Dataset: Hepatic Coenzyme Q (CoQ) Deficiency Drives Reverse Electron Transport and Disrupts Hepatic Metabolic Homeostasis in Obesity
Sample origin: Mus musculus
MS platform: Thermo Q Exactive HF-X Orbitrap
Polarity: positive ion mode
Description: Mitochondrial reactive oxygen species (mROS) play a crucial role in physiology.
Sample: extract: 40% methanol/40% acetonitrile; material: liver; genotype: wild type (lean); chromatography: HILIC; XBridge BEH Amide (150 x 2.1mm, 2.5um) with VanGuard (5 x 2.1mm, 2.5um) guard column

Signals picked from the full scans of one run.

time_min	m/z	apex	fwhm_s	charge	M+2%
1.91	338.968	1.4e5	27	-	-
1.91	256.964	1.0e5	25	-	-
1.91	358.259	7.4e4	5	-	-
1.91	819.642	5.6e4	13	-	-
1.91	785.518	3.7e4	5	-	-
1.91	316.002	2.8e4	18	-	-
1.94	480.278	1.7e5	11	-	-
1.94	526.314	1.1e5	5	-	-
1.94	621.304	9.0e4	4	-	-
1.94	361.275	7.4e4	6	-	-
1.94	402.113	5.2e4	8	-	-
1.94	868.654	3.8e4	7	-	-
1.94	835.666	2.3e4	11	-	-
1.96	288.217	2.4e5	4	-	-
1.96	538.281	1.6e5	9	-	-
1.96	498.289	1.3e5	11	-	-
1.96	462.267	7.1e4	7	-	-
1.96	554.246	4.7e4	6	-	-
1.96	560.263	3.7e4	7	-	-
1.96	798.541	2.6e4	8	-	-
1.98	130.159	2.2e5	9	-	-
1.98	601.335	8.4e4	5	-	-
1.98	262.191	2.3e4	5	-	-
1.98	409.183	1.9e4	13	-	-
2.00	393.240	5.8e4	6	-	-
2.00	214.954	3.0e4	20	-	-
2.00	140.999	2.7e4	110	-	-
2.00	328.233	2.3e4	32	-	-
2.00	99.979	2.1e4	46	-	-
2.02	130.086	1.3e5	7	-	-
2.02	218.034	1.2e5	49	-	-
2.05	153.066	2.3e5	6	-	-
2.05	233.035	1.4e5	7	-	-
2.05	161.092	1.1e5	6	-	-
2.05	144.066	8.9e4	6	-	-
2.05	297.202	7.4e4	20	-	-
2.05	235.033	6.8e4	6	-	-
2.05	176.983	2.9e4	25	-	-
2.05	182.025	2.3e4	13	-	-
2.05	208.061	2.0e4	20	-	-
